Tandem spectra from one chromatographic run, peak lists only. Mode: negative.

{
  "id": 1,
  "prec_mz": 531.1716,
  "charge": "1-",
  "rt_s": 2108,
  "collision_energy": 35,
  "mass_to_charge": [193.1698,217.0031,232.8994,276.9710,293.1159,319.1189,337.1015,441.2457,459.1823,513.3406],
  "abundance": [23,22,20,51,100,43,29,28,29,53]
}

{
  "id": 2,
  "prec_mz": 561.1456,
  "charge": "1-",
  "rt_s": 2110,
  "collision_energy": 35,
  "mass_to_charge": [517.1597,518.3316,544.4524],
  "abundance": [3,100,3]
}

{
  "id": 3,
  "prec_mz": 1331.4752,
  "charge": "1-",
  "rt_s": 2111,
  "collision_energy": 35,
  "mass_to_charge": [1089.3794,1138.4908,1287.4229,1304.0723,1312.3093],
  "abundance": [46,9,54,100,17]
}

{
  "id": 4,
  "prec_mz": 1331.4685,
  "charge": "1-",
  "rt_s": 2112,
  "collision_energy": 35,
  "mass_to_charge": [1009.1484,1167.0656],
  "abundance": [100,44]
}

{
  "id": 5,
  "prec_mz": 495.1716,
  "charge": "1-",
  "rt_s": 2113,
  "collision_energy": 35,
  "mass_to_charge": [171.0897,242.9801,273.0340,333.1409,375.1399,405.1893,409.2671,449.3698,451.2110,477.4022],
  "abundance": [24,4,18,100,2,2,2,18,7,4]
}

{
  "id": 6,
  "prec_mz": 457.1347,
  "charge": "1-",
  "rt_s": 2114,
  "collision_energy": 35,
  "mass_to_charge": [163.0257,233.1389,293.1788,358.2712,411.2908,413.2815],
  "abundance": [100,7,10,4,4,2]
}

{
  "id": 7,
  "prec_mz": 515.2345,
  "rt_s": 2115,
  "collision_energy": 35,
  "mass_to_charge": [177.1709,221.0582,339.1105,396.7021,435.2496,469.1902,471.2123,477.5306,479.0499,497.2512],
  "abundance": [4,3,4,9,10,41,100,4,11,30]
}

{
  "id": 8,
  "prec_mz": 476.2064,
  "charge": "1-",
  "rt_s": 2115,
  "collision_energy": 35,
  "mass_to_charge": [142.9917,167.1592,171.0682,179.0778,210.0967,236.2367,254.1136,272.0937,347.2707,458.2120],
  "abundance": [7,3,3,18,9,3,100,73,29,86]
}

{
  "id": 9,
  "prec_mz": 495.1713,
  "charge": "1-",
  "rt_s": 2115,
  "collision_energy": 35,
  "mass_to_charge": [171.0342,213.1958,242.9546,273.1764,333.0794,341.2296,405.2133,449.3940,450.9626,477.3117],
  "abundance": [25,2,5,20,100,3,3,18,6,3]
}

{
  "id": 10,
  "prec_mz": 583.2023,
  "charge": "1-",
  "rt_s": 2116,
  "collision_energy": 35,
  "mass_to_charge": [315.0656,381.2361,405.3385,406.8197,419.3670,463.3123,493.5133,507.0558,521.3082,537.3458],
  "abundance": [11,7,13,9,7,15,12,100,22,33]
}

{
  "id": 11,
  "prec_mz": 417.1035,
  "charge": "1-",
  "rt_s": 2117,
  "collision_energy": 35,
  "mass_to_charge": [151.0223,151.9706,153.0549,163.1288,176.9881,179.0467,241.0821,267.1202,285.1332,399.3058],
  "abundance": [19,45,10,19,11,18,100,12,44,14]
}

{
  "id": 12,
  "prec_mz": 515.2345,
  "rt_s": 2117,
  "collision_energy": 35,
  "mass_to_charge": [177.0862,311.1935,385.7161,400.2222,455.4713,469.3736,471.3103,477.2775,479.1766,497.1646],
  "abundance": [15,11,14,10,18,87,100,19,19,19]
}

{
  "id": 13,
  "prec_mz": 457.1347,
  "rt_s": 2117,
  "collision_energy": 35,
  "mass_to_charge": [163.0808,191.0297,233.1257,293.1428,359.2429,411.2597,439.3338],
  "abundance": [100,2,9,13,2,3,4]
}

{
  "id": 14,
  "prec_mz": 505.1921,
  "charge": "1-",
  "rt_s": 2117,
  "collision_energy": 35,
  "mass_to_charge": [167.1195,343.3797,385.3992,387.0645,445.2422,459.1999,461.2260,469.3289,486.3224,487.3446],
  "abundance": [16,10,17,13,42,21,14,100,13,64]
}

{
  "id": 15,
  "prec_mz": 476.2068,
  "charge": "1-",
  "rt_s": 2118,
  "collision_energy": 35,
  "mass_to_charge": [142.9673,167.0546,171.0774,179.0173,210.1659,254.1572,255.0982,272.1715,347.1834,458.1906],
  "abundance": [5,2,3,13,8,100,2,60,29,86]
}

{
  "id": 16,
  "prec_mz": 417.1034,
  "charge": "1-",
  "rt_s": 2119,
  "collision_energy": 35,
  "mass_to_charge": [151.0331,152.0513,153.0354,163.0771,177.0916,179.1324,241.1274,267.1841,285.0858,399.1738],
  "abundance": [22,51,7,13,9,15,100,11,40,12]
}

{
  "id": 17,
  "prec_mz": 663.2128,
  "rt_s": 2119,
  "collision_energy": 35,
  "mass_to_charge": [219.1412,221.0639,305.1388,323.0962,339.2388,381.2556,399.1384,603.1181,619.3438,645.3283],
  "abundance": [35,40,47,29,63,90,26,26,100,47]
}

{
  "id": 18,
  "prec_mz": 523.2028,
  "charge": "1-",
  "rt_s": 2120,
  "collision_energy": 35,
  "mass_to_charge": [285.0031,361.1897,375.1564,379.1880,394.1788,403.4491,463.3577,477.2095,479.2252,505.3575],
  "abundance": [9,10,5,6,9,5,7,100,23,38]
}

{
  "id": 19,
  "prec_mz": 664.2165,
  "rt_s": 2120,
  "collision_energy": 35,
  "mass_to_charge": [221.1279,262.7082,340.4109,381.1110,485.2595,503.2832,505.3604,521.3935,585.3775,645.3386],
  "abundance": [11,11,9,25,13,100,12,32,9,18]
}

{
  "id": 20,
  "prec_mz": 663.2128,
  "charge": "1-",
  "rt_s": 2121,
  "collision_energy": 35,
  "mass_to_charge": [201.0538,285.1391,305.0508,339.0845,381.2372,399.3346,423.3415,441.2531,484.8052,645.2344],
  "abundance": [26,27,57,47,100,44,29,26,26,58]
}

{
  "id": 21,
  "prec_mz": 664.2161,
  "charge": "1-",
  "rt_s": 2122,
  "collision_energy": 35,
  "mass_to_charge": [221.0800,243.2248,339.1296,381.0596,382.2450,398.9854,503.3522,521.2353,645.2250,646.3231],
  "abundance": [33,33,41,100,29,38,70,37,44,34]
}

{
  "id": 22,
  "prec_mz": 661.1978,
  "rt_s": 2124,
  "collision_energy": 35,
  "mass_to_charge": [221.0489,275.2928,335.1845,336.1692,379.2028,499.1853,517.2415,617.5031,642.3622,643.4062],
  "abundance": [27,33,67,36,46,100,55,68,79,46]
}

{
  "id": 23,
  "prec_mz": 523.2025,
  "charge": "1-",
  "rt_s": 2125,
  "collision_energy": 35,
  "mass_to_charge": [285.1577,343.2518,373.0931,379.4257,403.3737,477.2914,479.2526,487.3132,493.2366,505.2758],
  "abundance": [13,41,13,12,22,100,25,18,17,46]
}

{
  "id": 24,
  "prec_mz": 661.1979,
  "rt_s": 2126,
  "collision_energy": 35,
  "mass_to_charge": [221.1586,335.1184,336.0695,379.2553,485.1571,499.2468,501.3080,517.2747,617.2249,642.3419],
  "abundance": [42,47,37,100,35,64,46,40,53,46]
}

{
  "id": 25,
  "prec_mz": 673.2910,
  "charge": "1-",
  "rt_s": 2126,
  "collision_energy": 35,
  "mass_to_charge": [293.2398,455.2177,553.1410,575.2603,655.3774],
  "abundance": [17,13,7,100,2]
}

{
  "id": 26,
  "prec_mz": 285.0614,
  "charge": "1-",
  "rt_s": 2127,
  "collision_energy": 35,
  "mass_to_charge": [108.8451,152.9353],
  "abundance": [3,100]
}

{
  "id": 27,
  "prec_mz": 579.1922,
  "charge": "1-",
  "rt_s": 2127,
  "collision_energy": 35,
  "mass_to_charge": [194.1752,209.0847,371.2143,451.9585,489.5317,511.1658,532.7378,561.5216],
  "abundance": [3,20,100,2,2,4,15,4]
}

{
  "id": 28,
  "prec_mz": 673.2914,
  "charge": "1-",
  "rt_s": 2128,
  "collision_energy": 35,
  "mass_to_charge": [293.2327,455.1747,553.0583,575.3150,629.2498],
  "abundance": [28,6,7,100,2]
}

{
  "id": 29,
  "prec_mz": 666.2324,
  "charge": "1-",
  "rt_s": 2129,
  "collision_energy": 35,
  "mass_to_charge": [325.2617,341.2039,503.3261,504.2545,505.2315,506.4116,521.2449,522.2684,575.4432,622.4345],
  "abundance": [6,8,100,50,30,21,17,16,10,12]
}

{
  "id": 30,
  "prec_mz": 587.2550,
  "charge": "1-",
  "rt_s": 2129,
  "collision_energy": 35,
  "mass_to_charge": [207.2126,293.2545,353.3503,381.2536,425.2277,431.4092,472.8336,539.4987,541.2870,543.4774],
  "abundance": [19,100,18,28,50,14,14,26,18,18]
}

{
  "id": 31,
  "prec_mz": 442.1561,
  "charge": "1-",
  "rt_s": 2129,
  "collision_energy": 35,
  "mass_to_charge": [242.1737,254.2153,272.2060,278.0453,279.1013,396.1167,398.1136,406.1733,423.2494,424.2253],
  "abundance": [38,27,83,55,63,16,37,22,36,100]
}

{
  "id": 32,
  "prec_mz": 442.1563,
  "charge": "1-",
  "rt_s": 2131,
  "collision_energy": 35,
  "mass_to_charge": [253.3064,254.1317,272.2189,277.2347,279.2358,280.2310,312.2670,398.0027,423.4049,424.2892],
  "abundance": [16,41,93,16,14,22,21,26,32,100]
}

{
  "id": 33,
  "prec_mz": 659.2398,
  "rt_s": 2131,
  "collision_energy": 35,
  "mass_to_charge": [197.2018,245.0829,275.1285,335.2061,479.4021,483.2994,497.1759,503.2232,615.4522,641.3633],
  "abundance": [9,12,36,100,20,21,18,29,11,43]
}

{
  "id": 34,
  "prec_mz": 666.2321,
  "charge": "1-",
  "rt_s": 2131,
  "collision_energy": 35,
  "mass_to_charge": [342.0399,486.2247,503.3035,504.4296,505.6520,506.4784,521.3957,575.3326,621.7490,622.4626],
  "abundance": [13,14,77,100,17,35,17,13,12,27]
}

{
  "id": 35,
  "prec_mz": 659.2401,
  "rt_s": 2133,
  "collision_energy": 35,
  "mass_to_charge": [197.0519,244.9621,275.1203,335.0691,479.2341,483.3424,485.0447,497.2112,503.3345,641.3378],
  "abundance": [7,6,53,100,17,15,3,15,27,30]
}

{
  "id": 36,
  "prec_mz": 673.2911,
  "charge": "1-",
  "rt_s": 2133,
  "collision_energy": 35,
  "mass_to_charge": [293.2594,294.2890,456.3075,472.3622,553.9555,576.2875,594.2836,599.6619,639.5667,656.1754],
  "abundance": [19,15,4,4,5,100,3,4,5,12]
}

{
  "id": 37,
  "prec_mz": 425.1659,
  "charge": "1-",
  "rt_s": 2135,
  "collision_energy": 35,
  "mass_to_charge": [379.2322],
  "abundance": [100]
}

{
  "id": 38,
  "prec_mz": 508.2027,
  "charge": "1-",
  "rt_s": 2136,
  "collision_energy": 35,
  "mass_to_charge": [373.0879,379.1906,461.4063,462.3552,463.2803,464.2107,469.5504,471.3227,489.3153,490.4951],
  "abundance": [100,39,38,27,16,26,40,11,31,19]
}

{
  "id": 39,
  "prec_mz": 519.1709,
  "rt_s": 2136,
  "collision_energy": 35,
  "mass_to_charge": [193.1217,235.1171,337.2291,343.2055,355.1107,357.3063,423.2220,475.2936,483.3550,501.2952],
  "abundance": [22,8,18,100,8,8,11,27,18,42]
}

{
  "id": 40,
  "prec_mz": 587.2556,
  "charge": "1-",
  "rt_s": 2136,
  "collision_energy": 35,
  "mass_to_charge": [207.0247,293.2785,344.2379,414.0638,425.2425,481.5892,499.4869,543.4313,551.0790,569.1064],
  "abundance": [60,25,57,41,63,25,32,100,40,50]
}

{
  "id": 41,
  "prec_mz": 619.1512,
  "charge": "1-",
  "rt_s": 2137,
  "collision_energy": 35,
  "mass_to_charge": [272.1700,457.1701,499.5897,500.4023,574.6698,575.3106,600.4224,601.3434],
  "abundance": [2,3,2,3,4,100,2,2]
}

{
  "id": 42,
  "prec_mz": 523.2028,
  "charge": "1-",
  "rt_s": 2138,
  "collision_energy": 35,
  "mass_to_charge": [259.0176,345.0984,349.3903,363.2407,404.1570,435.1499,445.3063,479.3635,481.0126,507.2586],
  "abundance": [16,26,12,44,28,9,100,46,33,64]
}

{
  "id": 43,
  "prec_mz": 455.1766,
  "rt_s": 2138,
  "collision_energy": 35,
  "mass_to_charge": [174.9910,199.0427,212.9932,279.0939,335.2192,337.2066,357.2720,395.2595,411.4016,437.2988],
  "abundance": [17,21,100,20,29,12,16,19,16,60]
}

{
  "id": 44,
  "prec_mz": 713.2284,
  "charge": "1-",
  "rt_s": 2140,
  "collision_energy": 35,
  "mass_to_charge": [312.2672,319.1587,327.2629,337.2348,375.2405,523.3817,668.3560,669.3294,681.3550,695.3452],
  "abundance": [15,4,100,9,14,9,6,10,6,15]
}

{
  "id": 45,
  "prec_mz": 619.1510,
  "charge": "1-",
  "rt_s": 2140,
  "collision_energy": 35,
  "mass_to_charge": [575.2472,601.2809],
  "abundance": [100,2]
}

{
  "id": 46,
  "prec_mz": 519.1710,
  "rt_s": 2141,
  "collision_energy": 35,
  "mass_to_charge": [193.0823,234.9951,337.1594,343.1974,355.2115,357.2036,423.4411,475.4005,483.4532,501.2410],
  "abundance": [43,16,49,100,12,18,11,57,39,34]
}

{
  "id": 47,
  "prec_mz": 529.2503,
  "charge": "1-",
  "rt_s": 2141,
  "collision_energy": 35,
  "mass_to_charge": [172.9568,235.0103,253.0789,305.0934,323.1530,433.0137,442.3344,483.1229,483.8369,511.4371],
  "abundance": [4,4,6,8,100,5,5,22,9,9]
}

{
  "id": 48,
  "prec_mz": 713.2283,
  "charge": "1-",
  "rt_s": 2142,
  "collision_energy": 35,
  "mass_to_charge": [312.1633,327.2376,337.1694,361.2724,375.0721,533.1948,668.3961,669.1885,681.2719,695.2585],
  "abundance": [15,100,17,8,17,7,8,11,12,10]
}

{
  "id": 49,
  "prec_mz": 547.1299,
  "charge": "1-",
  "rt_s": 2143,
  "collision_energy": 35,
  "mass_to_charge": [397.4190,427.0494,487.3090,503.2657,527.4800],
  "abundance": [3,4,4,100,3]
}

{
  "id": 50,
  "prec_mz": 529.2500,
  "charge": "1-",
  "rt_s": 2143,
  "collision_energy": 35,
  "mass_to_charge": [253.2343,323.2418,358.9449,407.1165,433.1153,451.1933,483.2207,485.2288,511.3605,512.2666],
  "abundance": [10,100,8,12,9,14,68,31,15,10]
}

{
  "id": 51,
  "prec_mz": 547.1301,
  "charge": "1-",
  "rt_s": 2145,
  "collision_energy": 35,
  "mass_to_charge": [397.0835,445.3894,503.2575,505.4561,511.0692,527.3852,528.8920],
  "abundance": [4,3,100,2,3,3,3]
}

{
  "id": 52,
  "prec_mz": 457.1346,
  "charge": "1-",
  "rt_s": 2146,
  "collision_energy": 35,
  "mass_to_charge": [161.1161,162.9811,164.0657,205.0121,281.1472,293.1686,325.1118,326.2507,413.2289],
  "abundance": [4,100,16,12,3,2,12,3,3]
}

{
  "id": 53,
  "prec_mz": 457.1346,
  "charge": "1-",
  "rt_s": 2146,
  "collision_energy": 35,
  "mass_to_charge": [160.9864,162.9501,164.0753,205.0869,206.0828,281.2734,325.1421,326.3260],
  "abundance": [5,100,18,14,3,3,14,3]
}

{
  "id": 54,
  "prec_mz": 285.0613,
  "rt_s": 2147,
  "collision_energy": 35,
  "mass_to_charge": [153.0428,267.0428],
  "abundance": [100,2]
}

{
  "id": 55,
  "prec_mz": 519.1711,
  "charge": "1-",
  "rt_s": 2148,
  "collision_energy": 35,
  "mass_to_charge": [157.1009,183.1606,337.1145,345.2632,441.3152,461.2668,477.2411,483.3145,485.2998,503.3868],
  "abundance": [25,36,15,100,18,22,36,74,30,77]
}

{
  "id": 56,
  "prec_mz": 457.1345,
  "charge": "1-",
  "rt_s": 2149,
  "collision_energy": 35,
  "mass_to_charge": [160.9956,162.9658,205.0911,235.1043,281.1354,325.1120,413.2149],
  "abundance": [3,100,9,2,3,16,4]
}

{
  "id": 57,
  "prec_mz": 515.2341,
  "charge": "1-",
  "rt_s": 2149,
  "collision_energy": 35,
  "mass_to_charge": [338.1212,339.3648,382.9491,435.0947,468.7192,469.4580,471.2878,477.2520,479.1367,497.2512],
  "abundance": [3,3,11,10,5,100,35,3,14,5]
}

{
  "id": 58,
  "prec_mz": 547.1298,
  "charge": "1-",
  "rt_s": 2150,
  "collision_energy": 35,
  "mass_to_charge": [417.3286,434.3582,503.0515,504.2593,506.2610,507.3965,511.9825,517.3315,526.6385,530.5252],
  "abundance": [3,6,6,100,5,3,7,6,3,4]
}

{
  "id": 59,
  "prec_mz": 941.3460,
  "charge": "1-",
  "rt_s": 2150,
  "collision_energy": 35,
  "mass_to_charge": [335.1799,457.2847,483.3834,500.2083,603.0964,614.1548,738.9724,745.2307,837.7336,896.6260],
  "abundance": [10,51,100,9,12,22,13,56,8,33]
}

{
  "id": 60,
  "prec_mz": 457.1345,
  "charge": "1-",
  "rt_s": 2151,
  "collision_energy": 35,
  "mass_to_charge": [160.9867,163.0328,205.0203,229.2696,281.2098,325.2323,337.2452,439.3549],
  "abundance": [6,100,16,2,5,14,3,2]
}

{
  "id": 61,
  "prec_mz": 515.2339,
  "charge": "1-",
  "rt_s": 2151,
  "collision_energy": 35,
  "mass_to_charge": [263.1579,339.4142,386.1533,469.3167,471.2614,479.3476,497.3298],
  "abundance": [2,2,3,100,15,15,2]
}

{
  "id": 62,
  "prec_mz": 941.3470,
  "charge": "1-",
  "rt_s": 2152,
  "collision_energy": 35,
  "mass_to_charge": [363.2736,434.5104,457.3004,483.3992,511.4036,615.4607,745.4924,821.4513,851.0408,906.3776],
  "abundance": [9,10,22,100,8,25,23,9,13,11]
}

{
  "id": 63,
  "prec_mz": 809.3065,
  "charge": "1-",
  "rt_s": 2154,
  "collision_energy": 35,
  "mass_to_charge": [325.1867,351.2067,481.3063,483.2659,503.1468,599.9205,747.4032,765.4953,772.4934,791.2540],
  "abundance": [6,5,6,100,8,6,4,9,6,4]
}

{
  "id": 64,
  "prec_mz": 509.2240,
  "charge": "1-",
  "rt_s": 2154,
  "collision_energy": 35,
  "mass_to_charge": [333.2885,361.1655,373.1345,423.2810,449.2620,463.2745,465.0865,490.5435,491.3760],
  "abundance": [3,3,23,3,4,100,3,2,5]
}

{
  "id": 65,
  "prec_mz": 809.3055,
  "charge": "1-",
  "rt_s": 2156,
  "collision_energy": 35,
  "mass_to_charge": [325.1778,351.2537,481.3922,482.4701,483.5155,530.9992,564.8500,645.2702,765.4067,791.3959],
  "abundance": [9,6,7,14,100,4,2,2,7,5]
}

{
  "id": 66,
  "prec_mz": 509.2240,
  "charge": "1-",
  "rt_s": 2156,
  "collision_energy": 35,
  "mass_to_charge": [333.2383,373.1456,449.4009,463.2616,465.2341,491.2445],
  "abundance": [2,24,2,100,4,7]
}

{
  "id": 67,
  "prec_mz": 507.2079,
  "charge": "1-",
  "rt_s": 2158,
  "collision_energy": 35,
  "mass_to_charge": [175.0067,325.1547,331.1286,427.2898,447.3527,460.2818,461.2309,469.2243,470.4634,489.3078],
  "abundance": [24,100,29,18,79,54,97,35,18,91]
}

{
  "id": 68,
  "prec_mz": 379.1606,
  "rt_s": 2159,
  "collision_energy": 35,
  "mass_to_charge": [112.9803,137.1489,155.0775,181.0950,199.0788,217.1628,241.0576,331.1271,335.2093,361.3000],
  "abundance": [2,4,14,3,100,36,25,4,4,15]
}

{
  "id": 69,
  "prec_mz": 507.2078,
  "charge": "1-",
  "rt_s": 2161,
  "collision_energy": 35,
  "mass_to_charge": [325.2214,389.1989,427.1944,447.3626,460.2891,461.3513,463.3258,469.3197,470.3987,489.4384],
  "abundance": [100,27,43,95,72,91,31,36,27,90]
}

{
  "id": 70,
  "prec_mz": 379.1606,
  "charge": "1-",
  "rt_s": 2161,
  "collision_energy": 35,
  "mass_to_charge": [113.0099,137.1446,155.1322,181.0828,199.1557,217.1874,241.0937,331.1285,335.2087,361.1816],
  "abundance": [4,3,7,4,100,42,17,3,3,12]
}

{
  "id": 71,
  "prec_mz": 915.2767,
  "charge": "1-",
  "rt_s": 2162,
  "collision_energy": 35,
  "mass_to_charge": [434.3629,457.2755,535.1879,576.4666,588.2473,589.1516,870.4758,871.2610,885.7539,896.5756],
  "abundance": [7,100,22,12,11,9,10,24,16,7]
}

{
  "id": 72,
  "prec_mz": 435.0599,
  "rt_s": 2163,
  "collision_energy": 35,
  "mass_to_charge": [240.9805],
  "abundance": [100]
}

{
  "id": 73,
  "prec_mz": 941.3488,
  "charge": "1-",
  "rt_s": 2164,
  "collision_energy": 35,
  "mass_to_charge": [294.2606,457.3766,458.3102,483.4089,484.3539,511.0814,616.1732,869.0752,898.4167,920.7599],
  "abundance": [15,19,20,100,50,10,24,16,8,15]
}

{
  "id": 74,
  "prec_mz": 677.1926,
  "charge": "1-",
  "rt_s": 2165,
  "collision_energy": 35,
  "mass_to_charge": [452.2444,633.3924],
  "abundance": [2,100]
}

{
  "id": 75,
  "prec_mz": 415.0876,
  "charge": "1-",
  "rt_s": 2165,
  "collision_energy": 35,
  "mass_to_charge": [148.9619,167.1090,191.0453,217.2003,235.1507,251.0766,253.1466,369.2285,371.1924,397.2608],
  "abundance": [16,17,20,12,79,11,14,73,13,100]
}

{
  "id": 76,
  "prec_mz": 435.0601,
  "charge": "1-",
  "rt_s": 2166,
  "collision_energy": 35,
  "mass_to_charge": [240.9965],
  "abundance": [100]
}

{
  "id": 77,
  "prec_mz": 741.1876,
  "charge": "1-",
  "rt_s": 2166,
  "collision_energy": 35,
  "mass_to_charge": [415.3000,447.6805,539.3342,540.2349,577.6457,579.2817,655.7487,695.4056,697.3509,723.2478],
  "abundance": [28,21,22,14,22,56,17,17,100,36]
}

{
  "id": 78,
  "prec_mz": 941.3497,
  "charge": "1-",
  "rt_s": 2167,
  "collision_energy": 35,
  "mass_to_charge": [483.4208,484.2836,598.1728,614.0900,616.3007,817.1815,847.0222,897.9937,915.0518,924.0703],
  "abundance": [18,100,31,19,22,12,17,48,22,13]
}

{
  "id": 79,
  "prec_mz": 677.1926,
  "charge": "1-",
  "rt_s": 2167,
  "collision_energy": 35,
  "mass_to_charge": [633.3104],
  "abundance": [100]
}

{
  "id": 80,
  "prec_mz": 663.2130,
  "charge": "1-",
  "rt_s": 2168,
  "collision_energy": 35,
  "mass_to_charge": [221.0505,304.9397,313.3011,423.3103,457.2114,501.2673,503.3040,519.2948,560.3073,645.2968],
  "abundance": [82,32,61,35,37,100,54,91,48,49]
}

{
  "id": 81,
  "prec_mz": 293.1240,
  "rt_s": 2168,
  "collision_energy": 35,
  "mass_to_charge": [84.9745,88.9370,100.9581,112.9651,118.9640,131.0021,142.8752,173.0629,179.0863],
  "abundance": [3,4,6,13,5,100,5,10,2]
}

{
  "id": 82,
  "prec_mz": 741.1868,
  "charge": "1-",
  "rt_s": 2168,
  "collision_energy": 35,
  "mass_to_charge": [415.1141,467.3187,477.6971,577.1800,579.4749,643.5405,654.0261,697.2187,705.3383,723.2239],
  "abundance": [22,61,35,32,100,25,34,26,39,58]
}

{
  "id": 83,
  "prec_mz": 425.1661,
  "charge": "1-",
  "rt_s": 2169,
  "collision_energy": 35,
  "mass_to_charge": [161.1637,175.0665,249.1942,319.0218,363.2078,365.1594,379.1499,381.1523,389.2141,407.3319],
  "abundance": [16,15,43,13,9,23,100,8,12,44]
}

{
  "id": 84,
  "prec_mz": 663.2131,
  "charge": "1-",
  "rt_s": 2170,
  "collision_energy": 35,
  "mass_to_charge": [221.1119,251.2842,323.1448,457.4039,501.2305,503.2650,519.3481,540.0725,575.0933,617.3384],
  "abundance": [66,18,30,34,100,37,18,33,35,33]
}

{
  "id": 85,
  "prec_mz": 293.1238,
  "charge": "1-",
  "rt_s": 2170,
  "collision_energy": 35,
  "mass_to_charge": [85.0584,88.9647,100.9490,112.9376,118.9452,131.0059,142.9480,172.9779],
  "abundance": [3,3,6,7,4,100,3,9]
}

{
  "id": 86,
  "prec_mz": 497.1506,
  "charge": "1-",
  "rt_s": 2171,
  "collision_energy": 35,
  "mass_to_charge": [173.1089,178.9323,275.1520,321.2805,335.2149,341.2477,437.1402,451.3551,453.2428,479.2524],
  "abundance": [5,3,4,2,25,4,3,2,100,7]
}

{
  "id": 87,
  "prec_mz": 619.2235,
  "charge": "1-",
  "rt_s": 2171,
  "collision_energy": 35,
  "mass_to_charge": [272.2143,293.3079,485.0577,529.3392,530.4278,541.3604,557.4407,575.3502,600.3519,601.5359],
  "abundance": [26,24,16,61,25,16,16,100,19,75]
}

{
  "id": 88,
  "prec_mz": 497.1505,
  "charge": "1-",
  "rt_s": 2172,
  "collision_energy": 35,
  "mass_to_charge": [173.0569,275.1290,335.1175,437.3988,453.2284,479.3547],
  "abundance": [6,4,29,2,100,4]
}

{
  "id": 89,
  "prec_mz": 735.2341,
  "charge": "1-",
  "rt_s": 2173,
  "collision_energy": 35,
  "mass_to_charge": [442.7125,527.0892,573.2559,631.2342,649.3575,673.1600,689.3550,691.1479,717.0567],
  "abundance": [4,3,3,46,83,3,3,100,2]
}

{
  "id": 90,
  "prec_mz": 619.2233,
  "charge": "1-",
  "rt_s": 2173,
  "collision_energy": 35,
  "mass_to_charge": [264.9427,497.4259,527.4254,529.3646,531.0794,560.4154,575.1741,583.1989,600.4766,609.6399],
  "abundance": [16,11,13,40,12,12,100,29,28,13]
}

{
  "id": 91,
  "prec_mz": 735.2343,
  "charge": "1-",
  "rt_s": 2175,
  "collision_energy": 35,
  "mass_to_charge": [469.0601,527.1119,573.1421,631.2549,649.2715,689.2746,691.1667],
  "abundance": [3,3,3,37,77,2,100]
}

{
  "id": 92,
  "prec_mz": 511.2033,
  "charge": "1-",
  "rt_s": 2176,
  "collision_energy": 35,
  "mass_to_charge": [170.9677,189.1143,207.0657,321.0327,339.2490,467.2115,492.7510,493.3729],
  "abundance": [3,5,10,3,100,2,3,17]
}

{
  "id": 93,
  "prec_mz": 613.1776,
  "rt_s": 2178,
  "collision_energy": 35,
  "mass_to_charge": [241.1252,449.2521,450.7431,451.3569,489.3414,527.2485,551.1008,569.2213,595.3098],
  "abundance": [4,4,8,28,3,9,10,100,6]
}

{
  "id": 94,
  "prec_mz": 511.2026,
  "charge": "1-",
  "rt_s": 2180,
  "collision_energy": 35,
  "mass_to_charge": [171.0354,189.1646,207.1414,321.1639,339.1805,464.6790,465.4531,467.1946,493.3204],
  "abundance": [3,5,9,3,100,3,4,4,19]
}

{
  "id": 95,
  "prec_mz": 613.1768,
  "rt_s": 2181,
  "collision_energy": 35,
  "mass_to_charge": [311.3368,437.2954,450.3399,451.3350,489.2981,527.2001,550.8420,551.5305,569.1760,594.2646],
  "abundance": [2,5,3,66,3,6,5,9,100,3]
}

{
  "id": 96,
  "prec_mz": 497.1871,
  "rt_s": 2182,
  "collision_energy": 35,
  "mass_to_charge": [173.0362,215.0016,245.0522,275.1312,335.1958,453.2454],
  "abundance": [31,2,6,23,92,100]
}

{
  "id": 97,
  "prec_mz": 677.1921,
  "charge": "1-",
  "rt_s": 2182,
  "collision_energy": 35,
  "mass_to_charge": [592.3513,633.4047,634.3826,660.2582],
  "abundance": [2,5,100,2]
}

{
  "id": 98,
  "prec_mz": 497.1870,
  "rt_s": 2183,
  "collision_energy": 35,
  "mass_to_charge": [173.0685,244.9643,275.1513,335.1787,453.2365],
  "abundance": [24,6,17,78,100]
}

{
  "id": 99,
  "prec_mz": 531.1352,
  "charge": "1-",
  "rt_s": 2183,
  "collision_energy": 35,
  "mass_to_charge": [277.0759,306.2373,327.1185,332.3510,368.9351,399.2159,445.0646,485.2013,487.1714,513.0601],
  "abundance": [4,5,6,5,4,5,7,15,100,5]
}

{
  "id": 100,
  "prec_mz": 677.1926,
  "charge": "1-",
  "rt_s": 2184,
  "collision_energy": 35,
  "mass_to_charge": [502.9822,615.4758,634.2499],
  "abundance": [2,2,100]
}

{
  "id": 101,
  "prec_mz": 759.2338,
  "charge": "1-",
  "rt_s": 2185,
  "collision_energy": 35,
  "mass_to_charge": [519.2865,549.2569,579.2813,621.3445,639.2389,651.2845,669.3095,715.2855,723.3879,741.3746],
  "abundance": [85,100,52,22,83,31,17,5,4,19]
}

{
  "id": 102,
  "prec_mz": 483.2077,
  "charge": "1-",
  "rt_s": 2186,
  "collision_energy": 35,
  "mass_to_charge": [161.0267,175.1088,189.0852,203.1315,221.1696,305.2504,323.1707,439.3098,457.3712,467.3456],
  "abundance": [39,9,73,33,12,100,18,7,10,30]
}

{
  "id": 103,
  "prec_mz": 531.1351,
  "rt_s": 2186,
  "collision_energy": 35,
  "mass_to_charge": [306.0087,327.1491,361.1521,369.1533,399.2110,471.3076,485.0433,487.1816,495.2979,513.3010],
  "abundance": [5,5,6,5,6,3,9,100,3,10]
}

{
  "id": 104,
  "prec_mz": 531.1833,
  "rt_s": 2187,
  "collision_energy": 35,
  "mass_to_charge": [165.0359,219.1554,306.1767,327.0358,369.2426,445.4075,485.2629,487.2811,512.9266,513.5892],
  "abundance": [5,6,7,25,9,10,30,100,10,8]
}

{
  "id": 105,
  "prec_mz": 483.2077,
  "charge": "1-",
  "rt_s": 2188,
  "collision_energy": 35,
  "mass_to_charge": [161.1050,175.0838,189.0347,203.0456,221.0822,277.2900,305.2299,323.1841,457.2979,467.2766],
  "abundance": [35,8,71,30,8,6,100,23,12,25]
}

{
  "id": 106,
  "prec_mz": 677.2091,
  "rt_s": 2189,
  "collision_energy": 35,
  "mass_to_charge": [221.1166,633.3049,639.2042],
  "abundance": [2,100,5]
}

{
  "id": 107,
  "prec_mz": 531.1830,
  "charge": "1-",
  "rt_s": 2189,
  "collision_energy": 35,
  "mass_to_charge": [306.2145,327.2439,369.2994,403.3271,445.1645,471.3488,485.1236,487.2243,513.2986,522.0451],
  "abundance": [4,16,7,6,7,5,11,100,9,6]
}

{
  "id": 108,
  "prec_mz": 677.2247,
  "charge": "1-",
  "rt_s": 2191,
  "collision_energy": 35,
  "mass_to_charge": [221.0677,395.3325,633.2822,633.9434,639.1441,641.0561,659.2103],
  "abundance": [4,4,100,2,10,5,3]
}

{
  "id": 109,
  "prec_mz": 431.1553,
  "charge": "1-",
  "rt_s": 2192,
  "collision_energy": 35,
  "mass_to_charge": [137.0398,207.2619,220.9982,223.2454,269.0744,385.0656,387.2574,401.2668,411.1395,413.2138],
  "abundance": [4,9,5,11,4,100,16,10,8,21]
}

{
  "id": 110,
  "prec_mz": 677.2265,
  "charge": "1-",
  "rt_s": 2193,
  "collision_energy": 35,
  "mass_to_charge": [220.9720,383.1229,395.2473,573.1190,581.0364,633.2527,639.3322,641.2726,659.1575],
  "abundance": [3,2,5,2,3,100,13,4,2]
}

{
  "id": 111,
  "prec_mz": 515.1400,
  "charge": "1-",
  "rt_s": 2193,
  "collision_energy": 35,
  "mass_to_charge": [177.0014,193.0457,277.0718,337.1276,339.1885,353.1155,355.1442,471.2572,479.3350,497.2541],
  "abundance": [46,17,11,100,19,10,18,26,14,30]
}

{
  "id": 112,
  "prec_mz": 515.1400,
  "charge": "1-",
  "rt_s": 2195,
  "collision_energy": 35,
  "mass_to_charge": [175.0795,177.0892,193.1616,337.1688,339.1788,353.1247,355.1483,471.2979,479.3503,497.1976],
  "abundance": [9,41,26,100,24,8,29,21,19,35]
}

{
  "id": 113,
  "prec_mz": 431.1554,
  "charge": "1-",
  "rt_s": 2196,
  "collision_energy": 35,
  "mass_to_charge": [148.9041,223.1619,251.0985,344.6963,369.3329,373.3325,385.1845,386.8857,411.2716,413.1254],
  "abundance": [6,12,4,3,3,3,100,11,3,10]
}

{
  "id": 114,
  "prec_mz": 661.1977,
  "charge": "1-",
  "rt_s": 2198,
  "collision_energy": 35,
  "mass_to_charge": [221.0279,305.0392,323.1797,498.0590,499.3193,517.3152,593.3313,599.3854,617.1867,642.8771],
  "abundance": [40,18,18,15,24,30,100,65,74,17]
}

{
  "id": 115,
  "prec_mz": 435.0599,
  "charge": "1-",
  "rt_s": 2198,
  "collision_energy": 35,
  "mass_to_charge": [241.0834,389.1638],
  "abundance": [100,4]
}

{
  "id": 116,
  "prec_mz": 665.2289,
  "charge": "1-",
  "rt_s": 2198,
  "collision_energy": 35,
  "mass_to_charge": [221.1456,251.0063,322.9883,341.0518,383.1153,503.2191,545.4287,569.2702,621.3085,647.2524],
  "abundance": [14,10,11,39,100,24,40,12,16,14]
}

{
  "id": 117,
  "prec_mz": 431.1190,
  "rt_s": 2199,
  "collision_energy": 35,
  "mass_to_charge": [149.0652,223.0842,251.1873,291.1005,303.2288,311.2744,385.2346,387.2199,410.8974,413.2777],
  "abundance": [8,20,10,6,9,7,100,24,19,26]
}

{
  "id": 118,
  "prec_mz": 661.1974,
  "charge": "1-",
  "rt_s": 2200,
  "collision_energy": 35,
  "mass_to_charge": [221.1578,305.1542,499.2697,517.2372,593.2664,599.4187,616.5904,617.3187,643.0141,643.7562],
  "abundance": [14,15,33,20,100,24,11,25,11,12]
}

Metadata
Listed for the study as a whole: Petroselinum crispum, blank sample
Acquired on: LTQ-FT (Thermo Fisher Scientific)
Sample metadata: treatment: cultivation shelf grown; organism: Petroselinum crispum; tissue: root; cultivar: Paramount
Dataset: LC-MS analysis of parsley
Repository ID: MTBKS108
